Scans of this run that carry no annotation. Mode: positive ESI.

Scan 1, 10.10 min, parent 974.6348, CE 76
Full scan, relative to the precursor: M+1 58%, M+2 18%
227.044[100]
324.934[85]
337.022[78]
509.291[68]
253.089[58]
525.176[53]
261.145[53]
522.164[51]
393.081[45]
399.152[42]
157.097[37]
358.853[36]
104.112[32]
147.115[31]
514.111[19]
262.075[12]
517.567[8]

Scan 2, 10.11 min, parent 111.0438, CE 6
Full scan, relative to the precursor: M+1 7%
111.043[100]
110.103[5]
111.076[4]
110.052[1]

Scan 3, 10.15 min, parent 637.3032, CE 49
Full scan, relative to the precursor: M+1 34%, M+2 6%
337.022[100]
147.115[56]
393.082[50]
163.013[30]
469.113[27]
141.068[21]
525.173[21]
175.013[21]
581.237[18]
227.044[15]
161.129[12]
104.060[9]
131.083[9]
281.142[7]
166.069[7]
171.133[7]
195.114[6]
239.043[6]
158.913[6]
129.068[6]
589.147[5]
253.206[5]
330.241[5]
132.090[5]
393.122[5]
187.012[4]
121.062[4]
160.939[4]
260.985[4]
247.075[4]
365.148[3]

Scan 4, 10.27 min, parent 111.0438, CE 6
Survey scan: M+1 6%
111.044[100]
110.094[2]
111.114[2]

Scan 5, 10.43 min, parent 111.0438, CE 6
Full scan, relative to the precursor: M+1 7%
111.043[100]
111.080[3]
110.103[2]
111.209[1]

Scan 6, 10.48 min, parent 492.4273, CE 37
149.023[100]
165.088[57]
236.237[29]
109.100[18]
123.114[17]
158.105[14]
111.115[12]
191.101[12]
264.274[12]
262.251[11]
129.052[11]
128.111[11]
133.104[10]
105.068[10]
177.126[10]
107.084[10]
111.037[10]
123.079[10]
227.105[9]
257.202[9]
222.235[9]
105.110[9]
243.178[9]
265.242[9]
266.278[8]
139.074[8]
146.104[8]
429.368[8]
391.150[8]
173.130[8]
375.218[8]
166.167[7]
254.255[7]
472.414[7]
103.053[7]
125.095[7]

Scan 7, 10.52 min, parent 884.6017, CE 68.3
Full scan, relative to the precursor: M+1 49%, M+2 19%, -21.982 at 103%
125.003[100]
184.077[88]
365.104[70]
229.152[52]
185.041[47]
708.446[41]
256.153[38]
191.108[36]
263.257[36]
215.062[31]
236.239[31]
882.630[27]
107.087[27]
203.887[26]
720.548[26]
127.078[24]
294.130[24]
133.100[24]
133.060[23]
119.086[23]
271.161[23]
716.414[22]
882.591[22]
474.407[20]
465.213[20]
387.242[19]
283.261[18]
722.627[18]
299.867[18]
159.116[18]
201.888[17]
104.109[17]
773.281[16]
628.298[15]
224.233[14]
180.006[14]

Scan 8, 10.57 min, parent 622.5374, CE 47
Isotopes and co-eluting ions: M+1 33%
227.196[100]
109.097[97]
111.082[81]
135.116[65]
163.145[62]
208.132[50]
173.057[49]
189.042[48]
184.071[47]
230.991[41]
359.163[35]
157.061[34]
470.199[30]
537.354[30]
116.083[28]
171.140[28]
341.354[28]
405.348[23]
123.117[23]
161.120[21]
185.077[18]
105.066[17]
294.256[12]
109.122[8]
620.423[5]

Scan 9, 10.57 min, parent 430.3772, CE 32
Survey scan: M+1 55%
165.090[100]
177.089[14]
164.082[12]
205.122[9]
191.105[9]
149.096[9]
163.110[9]
166.093[4]
175.111[4]
109.100[4]
137.095[4]
177.127[3]

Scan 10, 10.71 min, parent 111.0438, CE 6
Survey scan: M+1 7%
111.043[100]
111.079[3]

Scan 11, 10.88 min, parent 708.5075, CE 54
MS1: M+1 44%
184.072[100]
124.999[28]
185.076[14]
186.076[9]
439.201[6]
495.263[5]
104.107[3]

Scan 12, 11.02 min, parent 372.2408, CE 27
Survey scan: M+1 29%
372.241[100]
356.215[10]
357.212[5]
135.113[2]
215.179[2]
251.158[2]
370.423[2]
315.232[1]
357.182[1]
205.118[1]
328.189[1]
356.771[1]

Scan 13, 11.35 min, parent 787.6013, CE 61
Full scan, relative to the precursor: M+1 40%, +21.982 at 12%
184.073[100]
124.999[18]
185.075[3]

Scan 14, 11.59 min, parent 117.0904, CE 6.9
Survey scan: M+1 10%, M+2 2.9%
100.981[100]
109.476[45]

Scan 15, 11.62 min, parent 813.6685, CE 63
184.073[100]
124.999[20]
185.074[3]

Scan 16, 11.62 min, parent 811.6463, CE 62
184.072[100]
124.999[19]

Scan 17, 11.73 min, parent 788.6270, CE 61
184.073[100]
124.999[19]
185.075[4]

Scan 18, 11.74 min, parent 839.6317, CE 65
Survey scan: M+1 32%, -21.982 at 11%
184.072[100]
124.999[18]
185.075[3]

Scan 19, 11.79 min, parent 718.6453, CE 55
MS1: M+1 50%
282.277[100]
184.070[81]
201.163[73]
135.117[64]
237.109[44]
194.050[42]
161.135[40]
187.145[37]
131.087[27]
240.265[26]
283.137[13]
203.178[12]

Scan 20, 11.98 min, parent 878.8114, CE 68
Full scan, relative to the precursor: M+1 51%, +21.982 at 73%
184.072[100]
124.999[28]
109.100[22]
121.102[22]
247.238[10]
205.189[10]
114.097[10]
185.074[9]
125.094[9]
136.116[8]
123.079[6]
105.071[6]
165.168[5]
147.115[5]
163.953[5]
119.086[5]
104.107[5]
576.507[4]
187.149[4]
127.110[4]
122.103[4]

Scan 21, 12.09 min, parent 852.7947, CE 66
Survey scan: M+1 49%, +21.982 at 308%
184.072[100]
109.101[18]
124.999[9]
469.951[7]
121.099[6]
187.147[6]
139.146[5]
185.074[5]
162.947[4]
110.095[4]
105.068[4]
104.102[4]
108.087[4]
135.117[3]
186.075[3]
205.193[3]
147.112[3]
167.143[3]

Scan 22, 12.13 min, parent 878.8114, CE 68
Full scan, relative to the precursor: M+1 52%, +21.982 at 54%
184.072[100]
124.998[16]
109.101[14]
107.084[10]
162.134[6]
163.962[4]
603.529[4]
227.204[4]
123.113[3]

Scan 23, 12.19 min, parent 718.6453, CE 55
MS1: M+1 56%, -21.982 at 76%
282.277[100]
184.072[62]
148.115[17]
105.070[15]
131.087[15]
262.079[13]
161.133[13]
121.062[12]
505.101[11]
466.520[9]
129.109[9]
172.169[9]
147.119[8]
716.797[6]
216.070[6]
366.321[6]
171.067[6]
234.140[5]
339.341[4]
494.555[4]

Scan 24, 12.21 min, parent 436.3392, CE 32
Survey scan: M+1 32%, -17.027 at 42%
149.023[100]
150.024[12]
152.079[8]
130.062[6]
107.084[6]
121.022[5]
161.059[5]
175.148[5]
133.098[5]
149.095[4]
113.059[4]
377.251[4]
321.209[4]
308.076[4]
195.121[3]
285.109[3]

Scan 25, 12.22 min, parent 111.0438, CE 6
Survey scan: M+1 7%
111.044[100]
111.080[12]
111.018[5]
110.052[5]

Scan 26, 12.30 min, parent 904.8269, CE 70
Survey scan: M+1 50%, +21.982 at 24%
184.070[100]
123.114[26]
121.101[18]
506.597[18]
396.388[17]
463.412[7]
105.068[7]
125.098[5]

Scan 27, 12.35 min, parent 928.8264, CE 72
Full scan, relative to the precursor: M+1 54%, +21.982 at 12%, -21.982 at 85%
162.947[100]
119.084[72]
120.087[64]
429.199[40]
264.995[40]
209.078[40]
205.188[38]
146.982[38]
201.167[37]
184.071[35]
276.005[31]
627.580[24]
533.447[20]
158.050[19]
184.128[18]
626.588[17]
118.051[16]
925.995[14]
292.280[12]
117.072[11]
153.059[11]
104.115[11]

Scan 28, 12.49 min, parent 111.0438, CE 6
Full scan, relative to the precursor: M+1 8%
111.044[100]
110.054[3]
111.080[3]
110.103[3]

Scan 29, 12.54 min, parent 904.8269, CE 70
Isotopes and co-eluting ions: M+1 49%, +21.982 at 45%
184.071[100]
146.980[39]
147.116[17]
264.264[17]
319.146[12]
317.934[10]
138.053[8]
578.511[5]
365.109[4]
319.165[3]

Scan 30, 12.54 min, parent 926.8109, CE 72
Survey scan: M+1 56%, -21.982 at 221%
124.995[100]
146.977[91]
109.104[88]
184.070[86]
135.115[62]
129.089[62]
185.074[60]
283.107[51]
113.131[49]
554.320[43]
566.205[23]
924.840[22]
316.969[18]
355.155[15]
161.098[10]
713.919[7]

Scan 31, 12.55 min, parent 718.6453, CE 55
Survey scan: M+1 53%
184.076[100]
101.076[59]
127.075[56]
139.035[48]
199.093[48]
233.064[47]
288.140[38]
338.334[35]
269.227[31]
205.198[31]
223.062[31]
233.150[31]
147.113[31]
187.145[30]
355.149[30]
209.113[29]
505.281[27]
228.062[26]
161.133[25]
198.181[25]
446.140[23]
292.316[22]
659.286[22]
135.113[20]
363.183[15]
110.094[13]
558.409[12]
539.278[6]

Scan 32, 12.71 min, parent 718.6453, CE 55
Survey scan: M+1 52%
193.119[100]
491.167[97]
485.930[95]
273.850[89]
137.059[87]
184.071[75]
175.148[69]
138.908[68]
233.155[64]
335.124[63]
210.163[61]
310.318[58]
541.010[53]
437.179[47]
406.148[46]
105.071[44]
182.190[38]
363.081[37]
132.101[37]
254.811[21]
577.523[21]
486.680[14]

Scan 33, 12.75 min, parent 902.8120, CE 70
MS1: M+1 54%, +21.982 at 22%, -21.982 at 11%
184.072[100]
146.981[61]
123.114[61]
104.106[39]
284.269[37]
329.229[37]
264.270[32]
528.343[25]
430.694[22]
777.130[19]
107.939[9]
445.263[7]

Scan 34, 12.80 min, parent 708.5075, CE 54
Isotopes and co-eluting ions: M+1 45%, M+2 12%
439.200[100]
495.261[96]
327.076[28]
383.141[16]
307.075[11]
112.048[10]
307.109[8]
327.109[8]
124.999[7]
113.094[7]
104.104[7]
229.162[6]
551.320[5]
145.099[5]
233.187[5]
541.342[4]
185.079[4]
184.074[4]
209.128[3]

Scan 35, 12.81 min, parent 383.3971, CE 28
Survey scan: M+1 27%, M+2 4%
177.093[100]
107.083[87]
136.118[83]
121.101[81]
161.093[79]
146.104[78]
109.108[75]
178.163[63]
203.103[63]
113.094[58]
227.174[58]
135.120[53]
198.146[52]
283.201[42]
130.004[39]
274.799[39]
161.129[39]
207.070[38]
199.964[37]
293.091[32]
306.221[30]
200.146[30]
237.133[27]
351.150[26]
303.301[26]
135.082[22]
238.062[21]
157.104[17]
128.109[14]
141.074[10]
366.183[8]

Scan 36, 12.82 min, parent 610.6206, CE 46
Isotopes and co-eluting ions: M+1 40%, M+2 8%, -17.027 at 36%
282.277[100]
310.307[88]
309.322[12]
281.292[12]
195.063[7]
283.279[5]
174.089[5]
107.077[4]
282.313[4]
306.276[4]
327.079[4]
215.118[4]
111.081[4]
283.297[3]
144.079[3]

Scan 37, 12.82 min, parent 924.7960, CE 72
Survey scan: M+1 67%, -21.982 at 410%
281.977[100]
162.947[61]
253.130[59]
146.981[57]
184.072[50]
125.001[41]
141.067[40]
129.053[38]
320.224[37]
383.134[23]
439.213[23]
139.113[22]
116.057[22]
254.844[20]
769.788[18]
704.606[17]
399.166[17]
479.335[15]
264.277[14]
236.100[14]
248.952[13]
652.605[11]
557.052[10]
267.296[10]
155.103[10]
232.103[7]
255.097[7]
614.616[5]
554.335[4]

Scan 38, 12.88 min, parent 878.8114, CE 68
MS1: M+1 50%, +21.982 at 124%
184.071[100]
121.098[59]
124.999[46]
135.114[20]
508.569[18]
185.072[18]
133.108[17]
262.180[17]
113.090[17]
256.260[15]
442.109[14]
107.083[13]
230.838[12]
391.007[12]
104.107[12]
242.250[11]
456.317[9]
185.121[9]
175.992[9]
215.149[9]
540.362[7]
146.985[7]
174.131[6]
376.393[6]
202.885[6]
718.230[5]
271.922[5]
478.321[5]
311.288[5]
171.147[5]
428.665[4]
109.100[4]
384.115[4]
220.050[3]
108.088[3]
242.082[3]

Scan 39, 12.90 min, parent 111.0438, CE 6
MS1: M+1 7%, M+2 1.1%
111.043[100]
111.081[7]

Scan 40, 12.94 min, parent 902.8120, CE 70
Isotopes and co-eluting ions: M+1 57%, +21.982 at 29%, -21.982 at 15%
124.996[100]
103.021[64]
184.071[62]
472.833[48]
504.335[35]
146.980[30]
421.414[28]
861.577[27]
237.112[22]
423.361[16]
537.096[12]
222.023[10]
540.937[9]
242.022[8]

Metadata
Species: Homo sapiens
Mass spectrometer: Agilent 6550 QTOF
Clinical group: unexplained infertility
Method: RPLC positive mode
Material: follicular fluid
Sample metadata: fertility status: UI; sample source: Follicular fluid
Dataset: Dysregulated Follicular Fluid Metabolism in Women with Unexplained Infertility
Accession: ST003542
